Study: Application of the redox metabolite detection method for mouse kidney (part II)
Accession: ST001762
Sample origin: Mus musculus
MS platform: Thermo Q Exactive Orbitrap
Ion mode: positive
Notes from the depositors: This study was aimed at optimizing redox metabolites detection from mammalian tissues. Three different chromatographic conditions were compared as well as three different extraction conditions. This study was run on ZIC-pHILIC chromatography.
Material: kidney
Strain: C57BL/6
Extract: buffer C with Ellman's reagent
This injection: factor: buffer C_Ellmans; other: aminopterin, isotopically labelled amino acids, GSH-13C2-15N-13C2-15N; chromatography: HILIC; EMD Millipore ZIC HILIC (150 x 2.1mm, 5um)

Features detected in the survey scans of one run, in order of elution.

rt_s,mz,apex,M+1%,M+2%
498,577.084,1.8e5,-,-
498,347.181,1.7e5,-,-
498,310.044,1.4e5,-,-
498,618.059,1.2e5,-,-
498,270.119,1.1e5,-,-
498,283.045,9.5e4,-,-
498,327.166,8.6e4,-,-
498,205.148,7.9e4,-,-
498,406.037,7.5e4,-,-
498,324.019,6.4e4,-,-
499,374.138,4.4e5,21,-
499,411.107,4.2e5,16,-
499,287.060,3.2e5,-,-
499,498.111,2.6e5,-,-
499,373.151,2.1e5,-,-
499,585.198,1.8e5,-,-
499,418.209,1.6e5,-,-
499,410.111,1.5e5,-,-
499,584.202,1.4e5,-,-
499,192.087,1.1e5,-,-
499,305.134,1.0e5,-,-
499,439.089,9.5e4,-,-
499,618.183,9.3e4,-,-
499,449.039,9.0e4,-,-
499,234.108,8.3e4,-,-
499,188.092,7.9e4,-,-
499,402.993,6.7e4,-,-
499,117.066,6.4e4,-,-
501,228.144,4.9e5,-,-
501,291.155,4.5e5,15,-
501,205.060,4.4e5,-,-
501,361.172,2.2e5,-,-
501,100.076,1.9e5,-,-
501,277.089,1.7e5,-,-
501,594.156,1.2e5,-,-
501,384.150,1.0e5,-,-
501,386.023,9.7e4,-,-
501,396.099,9.1e4,-,-
502,200.113,5.6e5,-,-
502,332.118,3.7e5,-,-
502,325.016,2.3e5,-,-
502,303.090,2.0e5,-,-
502,226.109,2.0e5,-,-
502,111.044,1.9e5,-,-
502,231.065,1.4e5,-,-
502,251.988,9.2e4,-,-
502,332.075,8.1e4,-,-
502,230.113,8.0e4,-,-
502,263.160,7.5e4,-,-
502,103.956,7.1e4,-,-
502,263.027,6.9e4,-,-
502,311.038,6.9e4,-,-
502,222.097,5.4e4,-,-
504,236.014,6.0e5,-,-
504,147.065,5.5e5,-,-
504,308.045,5.2e5,-,-
504,417.115,2.9e5,-,-
504,209.083,1.3e5,-,-
504,246.082,1.3e5,-,-
504,313.151,1.3e5,-,-
504,390.178,1.3e5,-,-
504,422.106,1.1e5,-,-
504,416.156,1.1e5,-,-
504,261.181,1.0e5,-,-
504,286.063,9.7e4,-,-
504,418.093,9.3e4,-,-
504,215.157,8.6e4,-,-
504,614.181,8.5e4,-,-
504,331.121,8.1e4,-,-
504,223.040,7.7e4,-,-
504,236.113,7.7e4,-,-
504,416.119,6.7e4,-,-
504,450.023,6.3e4,-,-
505,290.134,3.0e5,-,-
505,243.145,2.6e5,-,-
505,322.106,2.1e5,-,-
505,400.133,1.4e5,-,-
505,403.112,1.4e5,-,-
505,228.053,1.2e5,-,-
505,331.024,1.1e5,-,-
505,227.050,1.0e5,-,-
505,193.143,1.0e5,-,-
505,261.025,7.8e4,-,-
505,314.084,7.3e4,-,-
505,213.160,7.2e4,-,-
505,239.044,6.4e4,-,-
505,357.283,5.2e4,-,-
507,205.079,4.0e5,-,-
507,389.239,2.5e5,-,-
507,378.151,1.3e5,-,-
507,218.102,1.2e5,-,-
507,188.176,1.1e5,-,-
507,117.102,6.0e4,-,-
507,154.134,5.8e4,-,-
507,216.086,5.2e4,-,-
508,406.132,4.4e5,-,-
508,246.097,9.4e4,-,-
508,115.964,8.4e4,-,-
508,240.084,7.9e4,-,-
508,873.629,7.2e4,-,-
